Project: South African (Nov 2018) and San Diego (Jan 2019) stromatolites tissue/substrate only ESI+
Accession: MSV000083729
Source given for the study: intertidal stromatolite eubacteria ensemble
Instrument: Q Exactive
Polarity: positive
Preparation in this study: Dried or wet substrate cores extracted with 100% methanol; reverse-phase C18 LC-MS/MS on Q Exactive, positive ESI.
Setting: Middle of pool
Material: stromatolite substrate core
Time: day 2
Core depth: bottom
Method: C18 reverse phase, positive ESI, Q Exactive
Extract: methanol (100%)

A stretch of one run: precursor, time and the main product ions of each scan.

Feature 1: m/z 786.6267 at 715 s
85.0285 (4)
113.0596 (7)
124.0872 (22)
339.2914 (2)
395.3151 (5)
417.2986 (12)
419.3174 (2)
430.3330 (2)
699.5541 (100)
712.5860 (18)
786.6221 (61)

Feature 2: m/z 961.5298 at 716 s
139.8189 (2)
519.2005 (3)
525.2162 (3)
542.1273 (2)
547.1935 (11)
579.1346 (3)
579.2219 (37)
595.2169 (100)
609.1953 (6)
682.2249 (63)
683.2335 (4)
733.6876 (2)

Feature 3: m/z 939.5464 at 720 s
469.1874 (12)
500.2066 (3)
501.2142 (11)
523.1968 (9)
524.2016 (12)
541.2089 (15)
542.2117 (20)
556.1896 (3)
572.2271 (3)
573.2343 (20)
574.2419 (100)
601.2299 (11)
602.2347 (3)
629.2241 (10)
633.2595 (6)
660.2408 (10)
661.2489 (22)
852.5302 (5)

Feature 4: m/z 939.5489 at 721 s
469.1876 (15)
501.2102 (8)
513.1751 (5)
514.4591 (5)
523.1973 (9)
524.1987 (11)
525.2173 (5)
533.4507 (5)
541.2065 (11)
542.2122 (16)
573.2332 (15)
574.2419 (100)
601.2318 (7)
629.2234 (7)
660.2344 (9)
661.1532 (6)
661.2496 (34)
937.8060 (5)

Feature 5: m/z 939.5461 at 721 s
193.9333 (5)
469.1850 (9)
472.1703 (6)
501.2129 (15)
523.1975 (17)
524.2014 (16)
541.2128 (15)
542.2107 (19)
573.2332 (14)
574.2419 (100)
601.2312 (11)
629.2266 (9)
660.2424 (14)
661.2583 (25)
835.4614 (7)
852.5376 (10)
917.7102 (5)
917.9086 (6)

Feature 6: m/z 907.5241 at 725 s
83.9323 (4)
162.8191 (5)
236.1634 (5)
263.2186 (4)
338.3238 (4)
501.4113 (5)
513.1763 (12)
525.2111 (19)
532.5259 (5)
601.2294 (35)
629.2258 (100)
644.6371 (5)

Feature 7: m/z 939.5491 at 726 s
324.3627 (4)
450.1145 (4)
485.1778 (6)
486.1865 (10)
496.2134 (4)
552.2032 (4)
558.2105 (9)
559.2160 (31)
567.2401 (6)
573.2343 (55)
574.2380 (100)
587.2266 (10)
629.2287 (13)
660.2452 (8)
661.2530 (31)
697.5681 (4)
922.9489 (4)
939.5375 (6)

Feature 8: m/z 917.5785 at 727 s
451.2495 (13)
463.2116 (9)
491.2431 (6)
503.2449 (8)
509.2559 (5)
519.2385 (18)
536.2418 (16)
537.2495 (6)
551.2668 (58)
561.2563 (6)
565.2438 (13)
589.2484 (7)
608.2692 (7)
621.2707 (27)
638.2744 (13)
639.2823 (100)
899.5466 (5)
917.5804 (43)

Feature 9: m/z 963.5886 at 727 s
96.9624 (6)
134.0611 (8)
150.1667 (6)
473.8899 (6)
529.2219 (8)
533.2156 (8)
547.2304 (8)
585.2166 (15)
593.2427 (17)
603.2236 (16)
621.2360 (9)
625.2656 (8)
635.2486 (75)
652.2531 (15)
653.2608 (100)
669.6044 (6)
685.2837 (20)
931.5566 (12)

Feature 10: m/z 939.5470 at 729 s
486.1858 (18)
487.1931 (8)
513.1794 (8)
525.2150 (18)
526.2160 (26)
556.1907 (13)
558.2133 (11)
559.2148 (25)
573.2375 (40)
573.3219 (8)
574.2384 (100)
587.2150 (15)
601.2300 (42)
602.2312 (68)
629.2286 (42)
660.2426 (11)
661.2498 (30)
939.5481 (11)

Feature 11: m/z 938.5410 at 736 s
469.1878 (4)
513.1773 (14)
525.2142 (26)
527.1960 (3)
555.1882 (14)
586.2063 (4)
601.2303 (100)
628.2180 (4)
660.2435 (9)
879.5298 (3)

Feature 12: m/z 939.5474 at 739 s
469.1927 (5)
513.1744 (8)
514.1782 (11)
525.2128 (23)
526.2170 (24)
543.2247 (11)
552.2023 (5)
553.2087 (6)
556.1912 (11)
574.2425 (12)
601.2303 (57)
602.2321 (100)
602.3292 (7)
629.2256 (27)
660.2412 (7)
661.2437 (16)
880.5255 (6)
939.5545 (5)

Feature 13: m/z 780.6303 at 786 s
81.0703 (3)
84.0523 (2)
100.0756 (4)
118.0865 (24)
122.0074 (2)
135.9108 (3)
160.1194 (2)
252.1445 (60)
405.8666 (3)
436.3769 (4)
438.9317 (3)
454.3912 (6)
498.3799 (23)
516.3898 (36)
559.7253 (3)
780.6272 (100)

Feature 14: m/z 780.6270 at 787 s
84.0807 (2)
85.0329 (3)
85.0380 (2)
87.0324 (2)
88.1159 (2)
118.0864 (16)
197.9688 (2)
216.1232 (3)
221.0578 (2)
252.1444 (51)
254.9805 (2)
442.9043 (2)
454.3900 (5)
496.3797 (2)
498.3770 (18)
498.4416 (2)
516.3903 (31)
780.6206 (100)

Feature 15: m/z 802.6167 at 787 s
121.0917 (6)
140.0681 (84)
142.0007 (6)
258.8270 (5)
281.3438 (8)
348.2052 (6)
417.2961 (34)
513.7530 (6)
681.5450 (100)
699.9158 (6)
701.7288 (6)
715.5484 (23)
740.6242 (7)
802.6178 (49)

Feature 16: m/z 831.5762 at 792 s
356.7962 (4)
410.4841 (5)
412.2842 (4)
437.2355 (7)
479.2451 (19)
480.2442 (8)
510.2635 (5)
523.2327 (11)
552.2733 (100)
553.2791 (41)
831.5751 (24)

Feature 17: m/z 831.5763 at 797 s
115.8526 (3)
479.2439 (20)
480.2450 (11)
523.2329 (13)
524.2346 (5)
552.2743 (100)
553.2790 (42)
657.8276 (4)
831.5717 (37)

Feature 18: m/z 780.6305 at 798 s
84.0807 (3)
84.9865 (3)
118.0865 (18)
172.9860 (3)
216.1227 (3)
252.1445 (60)
339.8474 (3)
436.3800 (4)
454.3917 (4)
498.3786 (24)
516.3892 (38)
547.7031 (3)
780.6290 (100)

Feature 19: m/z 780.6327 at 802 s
97.0808 (3)
103.0632 (4)
118.0861 (25)
143.0205 (3)
158.8013 (3)
193.0867 (3)
216.1241 (4)
252.1444 (70)
375.1388 (3)
454.3865 (8)
478.0075 (4)
498.3810 (24)
516.3888 (44)
521.1479 (4)
538.9334 (3)
610.8648 (4)
674.0138 (4)
780.6307 (100)

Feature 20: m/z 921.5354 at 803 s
147.0711 (5)
211.0666 (6)
482.1373 (6)
483.2146 (9)
519.1936 (14)
521.2621 (10)
537.2020 (11)
556.2678 (14)
565.2043 (23)
583.2092 (8)
593.1953 (16)
625.2201 (100)
643.2310 (18)
664.8141 (7)
695.9831 (6)

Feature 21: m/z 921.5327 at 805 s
172.9445 (5)
363.6949 (6)
400.0403 (5)
401.9442 (6)
432.1511 (5)
483.2141 (5)
519.1909 (8)
522.2620 (7)
537.2031 (14)
549.2043 (11)
556.2700 (10)
565.1987 (17)
593.1960 (17)
625.2219 (100)
643.2318 (20)
842.4533 (6)

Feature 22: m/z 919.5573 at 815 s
84.9697 (5)
84.9742 (4)
231.7737 (6)
390.1819 (5)
391.9897 (4)
405.0653 (4)
481.2232 (6)
525.2488 (11)
533.6943 (4)
538.4196 (4)
553.2449 (100)
554.2524 (29)
563.2241 (6)
623.2529 (5)
641.2592 (29)
785.5147 (5)
806.4431 (5)
821.8364 (6)

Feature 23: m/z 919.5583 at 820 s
165.8580 (5)
195.8603 (5)
257.9213 (5)
273.8690 (5)
307.8974 (5)
422.4140 (6)
473.3817 (6)
495.9195 (6)
553.2446 (100)
554.2545 (39)
609.2301 (6)
641.2599 (29)

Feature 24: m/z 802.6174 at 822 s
130.1725 (5)
140.0682 (79)
167.9619 (5)
180.1019 (6)
230.0697 (6)
270.2885 (6)
377.3043 (8)
396.7293 (6)
399.2863 (11)
417.2980 (25)
681.5443 (100)
685.5375 (9)
715.5441 (23)
740.6157 (18)
802.6163 (45)

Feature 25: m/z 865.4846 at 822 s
182.8685 (4)
198.9645 (5)
224.1511 (5)
270.9868 (17)
288.9949 (6)
329.0283 (10)
507.9970 (4)
583.2517 (20)
609.2659 (12)
775.7105 (5)
797.4825 (100)
847.9620 (5)

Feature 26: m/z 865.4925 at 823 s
224.0757 (3)
228.9766 (3)
270.9859 (15)
288.9973 (4)
329.0287 (13)
330.9403 (3)
345.0244 (3)
390.0205 (3)
468.1983 (3)
583.2528 (22)
609.2657 (6)
797.4815 (100)

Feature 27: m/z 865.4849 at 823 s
97.8539 (3)
134.0509 (3)
149.1721 (3)
150.8947 (3)
198.9652 (4)
246.0095 (3)
270.9862 (9)
288.9954 (5)
328.1149 (4)
329.0284 (8)
450.0913 (4)
558.3741 (4)
583.2545 (11)
609.2682 (5)
681.5953 (4)
797.4813 (100)
850.0690 (4)
854.0984 (5)

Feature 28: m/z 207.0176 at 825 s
115.9641 (100)
116.9719 (6)
133.9746 (23)
148.0867 (3)
156.9907 (5)
165.1136 (3)
165.9910 (8)
184.0014 (13)
190.0973 (2)
